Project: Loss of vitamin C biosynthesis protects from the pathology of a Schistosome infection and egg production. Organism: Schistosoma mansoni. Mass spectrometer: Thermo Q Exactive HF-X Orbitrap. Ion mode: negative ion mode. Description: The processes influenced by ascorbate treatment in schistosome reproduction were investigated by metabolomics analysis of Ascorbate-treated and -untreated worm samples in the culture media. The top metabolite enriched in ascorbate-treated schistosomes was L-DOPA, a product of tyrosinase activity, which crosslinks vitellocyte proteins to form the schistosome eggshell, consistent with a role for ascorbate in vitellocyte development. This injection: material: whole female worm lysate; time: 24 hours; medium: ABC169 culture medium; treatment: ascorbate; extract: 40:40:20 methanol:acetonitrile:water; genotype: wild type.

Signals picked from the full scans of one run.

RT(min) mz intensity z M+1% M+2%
8.65 119.037 3.5e5 - - -
8.65 177.041 3.5e5 - - -
8.65 225.062 3.2e5 - - -
8.65 95.014 3.2e5 - - -
8.65 179.065 2.9e5 - - -
8.65 142.020 2.9e5 - - -
8.65 546.172 2.7e5 - - -
8.65 123.009 2.0e5 - - -
8.65 207.045 1.9e5 - - -
8.65 275.125 1.7e5 - - -
8.65 165.034 1.7e5 - - -
8.65 463.093 1.7e5 - - -
8.65 157.051 1.6e5 - - -
8.65 219.034 1.6e5 - - -
8.65 385.089 1.3e5 - - -
8.65 187.098 1.1e5 - - -
8.67 383.120 2.3e6 - - -
8.67 101.024 2.1e6 - - -
8.67 168.991 2.1e6 1 7 -
8.67 179.013 2.0e6 1 8 9
8.67 503.162 1.9e6 1 29 7
8.67 152.047 1.1e6 - - -
8.67 239.010 1.1e6 - - -
8.67 563.183 9.8e5 1 26 -
8.67 232.130 4.6e5 - - -
8.67 465.122 3.6e5 - - -
8.67 645.186 2.1e5 - - -
8.67 317.111 2.1e5 - - -
8.67 129.092 1.8e5 - - -
8.67 239.060 1.8e5 - - -
8.67 239.099 1.4e5 - - -
8.67 77.826 1.3e5 - - -
8.69 382.101 1.6e6 1 17 -
8.69 239.147 9.5e5 - - -
8.69 290.100 9.4e5 - - -
8.69 197.040 9.2e5 - - -
8.69 202.120 3.3e5 - - -
8.69 883.830 2.3e5 - - -
8.69 277.033 1.5e5 - - -
8.69 1007.332 1.3e5 - - -
8.69 443.141 1.2e5 - - -
8.69 224.166 1.1e5 - - -
8.71 658.232 2.1e5 - - -
8.71 87.010 1.8e5 - - -
8.71 139.004 1.4e5 - - -
8.71 159.077 1.3e5 - - -
8.71 250.994 1.2e5 - - -
8.71 352.997 1.1e5 - - -
8.73 165.015 9.6e5 - - -
8.73 260.089 8.7e5 - - -
8.73 221.060 8.1e5 - - -
8.73 265.083 2.0e5 - - -
8.73 669.188 1.8e5 - - -
8.73 289.079 1.1e5 - - -
8.74 274.141 4.9e5 1 19 -
8.74 673.160 4.7e5 - - -
8.74 673.202 3.7e5 - - -
8.74 165.027 1.9e5 - - -
8.74 159.066 1.5e5 - - -
8.74 153.031 1.4e5 - - -
8.74 248.974 1.3e5 - - -
8.74 137.044 1.2e5 - - -
8.74 127.040 1.2e5 - - -
8.76 122.033 1.7e6 - - -
8.76 171.006 1.3e6 - - -
8.76 164.981 1.2e6 - - -
8.76 193.035 6.2e5 - - -
8.76 167.026 3.5e5 - - -
8.76 337.001 2.2e5 - - -
8.76 328.059 1.1e5 - - -
8.76 271.105 1.1e5 - - -
8.76 347.121 9.8e4 - - -
8.76 126.020 9.7e4 - - -
8.78 93.035 4.3e5 - - -
8.78 580.047 4.0e5 - - -
8.78 571.237 3.7e5 1 29 -
8.78 457.194 2.3e5 - - -
8.78 165.031 2.3e5 - - -
8.78 201.052 2.1e5 - - -
8.78 189.052 1.9e5 - - -
8.78 121.026 1.8e5 - - -
8.78 72.993 1.4e5 - - -
8.78 299.065 1.2e5 - - -
8.78 213.186 1.2e5 - - -
8.78 144.975 9.2e4 - - -
8.80 74.025 6.7e5 - - -
8.80 374.157 5.0e5 1 22 -
8.80 165.026 2.9e5 - - -
8.80 601.139 2.2e5 - - -
8.80 596.020 2.0e5 - - -
8.80 158.970 1.3e5 - - -
8.80 230.126 1.1e5 - - -
8.82 101.061 2.3e6 - - -
8.82 219.062 4.8e5 - - -
8.82 324.946 3.3e5 - - -
8.82 343.995 2.5e5 - - -
8.82 374.132 1.7e5 - - -
8.82 165.034 1.5e5 - - -
8.82 228.028 1.4e5 - - -
8.82 330.095 9.4e4 - - -
8.84 246.073 3.5e5 - - -
8.84 228.063 2.2e5 - - -
8.84 255.157 1.1e5 - - -
8.86 174.041 7.1e5 - - -
8.86 276.084 2.4e5 - - -
8.86 121.054 2.0e5 - - -
8.86 194.906 1.2e5 - - -
8.86 165.067 9.7e4 - - -
8.86 367.038 9.0e4 - - -
8.88 165.059 7.1e5 - - -
8.88 259.141 1.2e5 - - -
8.88 401.006 1.1e5 - - -
8.90 243.028 2.5e5 - - -
8.90 303.095 2.1e5 - - -
8.90 401.130 1.8e5 - - -
8.90 78.946 1.5e5 - - -
8.90 644.031 1.2e5 - - -
8.90 201.017 1.0e5 - - -
8.92 445.053 1.8e6 1 13 -
8.92 421.006 4.4e5 - - -
8.92 413.124 2.8e5 - - -
8.92 306.989 1.9e5 - - -
8.92 553.048 1.7e5 - - -
8.92 439.086 1.6e5 - - -
8.92 342.113 1.4e5 - - -
8.92 354.994 1.1e5 - - -
8.92 206.058 1.1e5 - - -
8.94 291.084 1.4e6 1 12 -
8.94 493.027 6.7e5 1 16 -
8.94 352.997 2.1e5 - - -
8.94 363.034 1.3e5 - - -
8.94 184.062 1.1e5 - - -
8.95 383.052 1.2e5 - - -
8.95 89.009 9.4e4 - - -
8.97 461.082 2.2e5 - - -
8.97 248.957 1.6e5 - - -
8.97 158.082 1.0e5 - - -
8.97 290.914 9.4e4 - - -
8.99 398.956 8.1e5 - - -
8.99 246.968 7.8e5 - - -
8.99 335.018 7.6e5 1 11 -
8.99 380.945 3.2e5 - - -
8.99 228.958 2.3e5 - - -
8.99 458.977 1.7e5 - - -
8.99 268.916 1.7e5 - - -
8.99 606.102 1.1e5 - - -
9.01 326.935 6.6e5 - - -
9.01 382.551 5.1e5 - - -
9.01 628.057 3.4e5 - - -
9.01 165.015 3.4e5 - - -
9.01 429.021 3.3e5 - - -
9.01 308.924 2.4e5 - - -
9.01 264.979 1.9e5 - - -
9.01 386.901 1.5e5 - - -
9.01 766.109 1.3e5 - - -
9.01 605.800 9.9e4 - - -
9.01 185.155 9.9e4 - - -
9.03 399.010 2.1e6 1 11 15
9.03 302.534 2.0e6 2 22 -
9.03 266.968 1.1e6 - - -
9.03 665.215 1.1e6 1 30 10
9.03 462.221 2.1e5 - - -
9.03 400.146 1.7e5 - - -
9.03 463.168 1.5e5 - - -
9.03 726.034 1.2e5 - - -
9.03 606.353 1.2e5 - - -
9.03 340.125 1.1e5 - - -
9.03 348.001 1.1e5 - - -
9.05 449.153 2.1e5 - - -
9.05 364.945 1.8e5 - - -
9.05 270.968 1.6e5 - - -
9.05 119.059 1.4e5 - - -
9.05 164.035 1.1e5 - - -
9.05 223.029 1.1e5 - - -
9.07 334.975 1.8e5 - - -
9.07 213.150 1.3e5 - - -
9.07 255.158 1.0e5 - - -
9.09 225.407 2.0e5 - - -
9.09 348.971 1.8e5 - - -
9.09 330.880 1.6e5 - - -
9.09 158.989 1.5e5 - - -
9.09 132.946 1.5e5 - - -
9.09 202.072 1.4e5 - - -
9.09 352.861 1.1e5 - - -
9.09 296.870 9.3e4 - - -
9.11 326.989 2.2e6 1 6 -
9.11 174.947 1.8e6 - - -
9.11 459.031 1.0e6 1 11 -
9.11 254.913 1.0e6 - - -
9.11 216.929 7.4e5 - - -
9.11 763.193 6.3e5 1 27 -
9.11 334.880 6.0e5 - - -
9.11 292.924 6.0e5 - - -
9.11 236.903 4.6e5 - - -
9.11 138.980 3.9e5 - - -
9.11 232.903 3.0e5 - - -
9.11 545.172 2.6e5 - - -
9.11 414.846 2.5e5 - - -
9.11 158.925 2.1e5 - - -
9.11 643.958 2.0e5 - - -
